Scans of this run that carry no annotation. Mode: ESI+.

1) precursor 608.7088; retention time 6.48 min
msms = {89.061: 69, 102.069: 29, 121.064: 45, 124.081: 27, 133.086: 100, 144.077: 54, 147.080: 21, 166.088: 37, 177.115: 34, 182.060: 13, 188.101: 19, 247.205: 36, 251.081: 14, 291.233: 28, 363.179: 15, 407.201: 41, 451.230: 39, 452.241: 17, 495.257: 32, 565.999: 15, 566.331: 14, 593.355: 15}

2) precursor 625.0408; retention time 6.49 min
msms = {477.990: 4, 540.006: 10, 622.030: 100, 623.032: 18}

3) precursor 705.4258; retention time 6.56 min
msms = {89.059: 6, 121.065: 2, 122.064: 2, 124.081: 2, 133.086: 9, 144.078: 7, 165.090: 2, 166.091: 3, 177.111: 6, 188.103: 3, 247.204: 3, 248.210: 2, 291.232: 4, 407.203: 3, 451.233: 3, 495.258: 2, 639.383: 3, 644.011: 2, 647.380: 2, 702.413: 6, 702.916: 3, 705.422: 100}

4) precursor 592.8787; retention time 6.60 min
msms = {89.061: 71, 121.064: 58, 133.085: 97, 144.077: 100, 166.092: 37, 177.112: 66, 247.205: 98, 291.234: 44, 363.184: 29, 407.208: 41, 451.232: 49, 495.249: 28, 537.290: 29}

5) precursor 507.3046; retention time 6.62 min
msms = {121.065: 5, 195.004: 5, 341.308: 9, 461.266: 26, 462.270: 9, 504.298: 19, 504.794: 7, 505.293: 8, 507.304: 100}

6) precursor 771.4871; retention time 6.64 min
msms = {133.086: 1, 768.535: 1, 771.488: 100}

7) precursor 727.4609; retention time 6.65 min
msms = {133.087: 1, 166.092: 1, 291.228: 1, 487.282: 1, 727.462: 100}

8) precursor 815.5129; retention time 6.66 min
msms = {89.060: 1, 133.084: 2, 292.241: 1, 815.514: 100}

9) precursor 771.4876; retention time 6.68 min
msms = {89.061: 4, 133.084: 5, 144.075: 4, 771.489: 100}

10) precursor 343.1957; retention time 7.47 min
msms = {71.951: 2, 110.977: 2, 151.009: 2, 153.024: 2, 163.043: 2, 165.022: 2, 171.030: 3, 183.032: 2, 193.096: 2, 205.053: 2, 211.063: 3, 223.066: 3, 229.075: 3, 245.084: 2, 281.106: 2, 343.196: 100}

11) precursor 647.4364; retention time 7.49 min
msms = {343.195: 100, 344.199: 24, 361.207: 21, 362.209: 4}

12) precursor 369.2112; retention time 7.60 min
msms = {193.051: 4, 267.000: 4, 279.129: 5, 331.159: 5, 369.211: 100}

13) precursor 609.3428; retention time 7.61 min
msms = {89.063: 3, 609.342: 100}

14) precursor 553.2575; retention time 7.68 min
msms = {419.185: 4, 550.629: 23, 551.633: 19, 553.257: 100}

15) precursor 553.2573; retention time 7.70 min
msms = {119.083: 2, 295.195: 1, 313.206: 6, 331.214: 4, 419.184: 8, 420.186: 1, 550.630: 13, 551.631: 5, 553.256: 100}

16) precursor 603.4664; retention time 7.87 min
msms = {133.088: 6, 177.119: 6, 207.097: 10, 321.212: 31, 339.222: 100, 340.226: 14, 341.224: 5, 357.235: 17}

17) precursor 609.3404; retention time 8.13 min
msms = {607.323: 3, 609.343: 100}

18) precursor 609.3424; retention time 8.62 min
msms = {609.341: 100}

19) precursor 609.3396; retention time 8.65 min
msms = {609.340: 100}

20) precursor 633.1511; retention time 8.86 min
msms = {223.064: 8, 283.042: 5, 285.008: 6, 300.062: 7, 355.066: 6, 356.068: 8, 357.073: 9, 358.066: 5, 371.103: 6, 590.631: 6, 630.685: 9, 631.020: 8, 633.151: 100}

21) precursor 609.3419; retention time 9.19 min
msms = {256.827: 3, 605.993: 2, 609.339: 100}

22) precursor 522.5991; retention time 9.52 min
msms = {522.600: 100}

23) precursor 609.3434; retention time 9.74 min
msms = {242.843: 2, 283.265: 2, 607.322: 2, 609.340: 100}

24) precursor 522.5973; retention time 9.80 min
msms = {298.350: 3, 522.597: 100}

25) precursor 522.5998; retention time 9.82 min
msms = {522.258: 3, 522.600: 100}

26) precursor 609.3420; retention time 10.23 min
msms = {607.324: 2, 607.411: 1, 609.342: 100}

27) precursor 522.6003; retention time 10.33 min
msms = {190.903: 3, 522.599: 100}

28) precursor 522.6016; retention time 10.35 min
msms = {80.948: 3, 522.600: 100}

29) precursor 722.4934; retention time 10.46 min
msms = {495.276: 9, 551.330: 16, 607.395: 12, 608.391: 6, 663.457: 6, 664.454: 5, 685.437: 100, 686.443: 25}

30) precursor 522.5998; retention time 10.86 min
msms = {298.346: 5, 522.598: 100}

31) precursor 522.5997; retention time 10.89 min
msms = {519.344: 4, 522.599: 100}

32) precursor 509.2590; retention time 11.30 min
msms = {506.256: 8, 507.244: 14, 509.257: 100}

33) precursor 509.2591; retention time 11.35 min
msms = {506.256: 7, 507.213: 7, 507.264: 12, 507.330: 6, 509.258: 100}

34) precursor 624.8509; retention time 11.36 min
msms = {540.007: 12, 622.030: 100, 623.033: 16}

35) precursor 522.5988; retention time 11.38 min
msms = {158.965: 4, 522.598: 100}

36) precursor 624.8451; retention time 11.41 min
msms = {477.989: 5, 540.008: 10, 558.016: 4, 622.031: 100, 623.032: 17}

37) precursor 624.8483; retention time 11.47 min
msms = {477.991: 5, 540.006: 11, 558.016: 5, 622.030: 100, 623.034: 17}

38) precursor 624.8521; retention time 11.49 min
msms = {540.006: 11, 558.015: 4, 622.031: 100, 623.034: 16}

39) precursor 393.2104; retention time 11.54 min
msms = {90.978: 5, 158.966: 4, 226.952: 7, 391.205: 26, 393.210: 100}

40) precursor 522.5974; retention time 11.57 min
msms = {522.262: 5, 522.598: 100, 522.779: 3}

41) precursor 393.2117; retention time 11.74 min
msms = {90.977: 5, 391.204: 19, 393.211: 100}

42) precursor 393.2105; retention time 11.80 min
msms = {158.966: 4, 391.206: 19, 393.210: 100}

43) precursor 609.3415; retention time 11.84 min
msms = {216.926: 1, 607.327: 1, 609.341: 100}

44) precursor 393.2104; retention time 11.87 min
msms = {391.210: 21, 393.211: 100}

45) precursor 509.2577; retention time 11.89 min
msms = {506.254: 5, 507.245: 8, 507.330: 7, 509.259: 100}

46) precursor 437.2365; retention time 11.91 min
msms = {435.222: 11, 437.236: 100}

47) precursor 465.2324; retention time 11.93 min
msms = {394.205: 6, 462.231: 7, 463.181: 7, 463.225: 14, 465.229: 100}

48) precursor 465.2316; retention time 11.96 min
msms = {90.978: 7, 158.964: 10, 226.949: 4, 463.212: 6, 465.233: 100}

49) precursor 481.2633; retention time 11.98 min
msms = {82.947: 5, 148.935: 6, 158.965: 7, 208.894: 4, 216.926: 9, 461.432: 11, 479.246: 11, 479.440: 6, 481.262: 100}

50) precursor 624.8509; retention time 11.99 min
msms = {477.992: 5, 540.008: 12, 622.029: 100, 623.032: 19}

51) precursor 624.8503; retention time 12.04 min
msms = {477.991: 4, 540.006: 11, 622.030: 100, 623.031: 17}

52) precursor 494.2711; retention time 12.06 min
msms = {107.965: 6, 381.803: 5, 494.271: 100}

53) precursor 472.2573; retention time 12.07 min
msms = {90.978: 5, 406.219: 5, 472.258: 100}

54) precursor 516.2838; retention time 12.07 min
msms = {133.086: 4, 158.962: 4, 450.249: 3, 516.284: 100}

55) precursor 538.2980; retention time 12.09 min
msms = {82.946: 3, 90.976: 2, 133.088: 3, 221.141: 2, 282.280: 5, 299.309: 2, 536.614: 5, 538.297: 100}

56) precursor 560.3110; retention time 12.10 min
msms = {80.952: 2, 133.091: 2, 158.964: 3, 177.114: 1, 494.272: 3, 494.769: 3, 495.277: 1, 537.624: 3, 557.295: 2, 560.310: 100}

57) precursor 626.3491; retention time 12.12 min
msms = {133.086: 2, 166.092: 2, 177.113: 1, 216.923: 2, 541.015: 2, 559.027: 2, 560.309: 4, 560.809: 3, 566.643: 1, 581.316: 8, 581.653: 6, 581.985: 3, 582.318: 1, 600.657: 1, 605.664: 1, 610.672: 1, 622.028: 1, 623.034: 22, 624.035: 8, 624.344: 3, 624.673: 3, 626.349: 100}

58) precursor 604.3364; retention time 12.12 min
msms = {133.086: 4, 144.078: 2, 177.114: 2, 513.625: 1, 537.283: 2, 538.294: 3, 538.803: 2, 542.632: 1, 551.964: 4, 552.640: 1, 557.305: 2, 581.317: 10, 581.648: 8, 581.986: 8, 582.315: 2, 585.980: 1, 600.990: 2, 601.321: 3, 601.667: 3, 602.327: 1, 602.818: 2, 604.337: 100}

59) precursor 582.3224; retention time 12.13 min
msms = {89.060: 3, 133.087: 3, 144.078: 4, 166.090: 3, 177.112: 6, 249.918: 2, 513.279: 2, 516.283: 4, 527.958: 2, 528.628: 2, 537.290: 7, 537.628: 5, 557.309: 10, 557.644: 7, 557.974: 3, 562.301: 4, 562.642: 3, 566.643: 4, 580.316: 4, 580.648: 4, 580.813: 6, 582.322: 100}

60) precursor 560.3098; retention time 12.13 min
msms = {158.963: 6, 166.092: 4, 184.892: 5, 226.952: 4, 494.265: 7, 513.282: 27, 513.619: 23, 513.957: 10, 537.296: 4, 537.619: 4, 537.961: 5, 541.956: 6, 542.629: 9, 556.978: 6, 557.310: 93, 557.643: 100, 557.709: 5, 557.977: 61, 558.312: 34, 558.649: 4, 558.802: 7, 560.311: 64}

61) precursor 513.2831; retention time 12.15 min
msms = {89.064: 5, 133.086: 9, 144.080: 8, 158.965: 7, 166.090: 10, 177.112: 11, 184.892: 8, 243.122: 6, 243.939: 5, 249.917: 10, 501.027: 6, 511.279: 6, 511.783: 34, 513.283: 100}

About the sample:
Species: Homo sapiens
Mass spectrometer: impact
Clinical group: inflammatory bowel disease
Material: intestinal biopsy
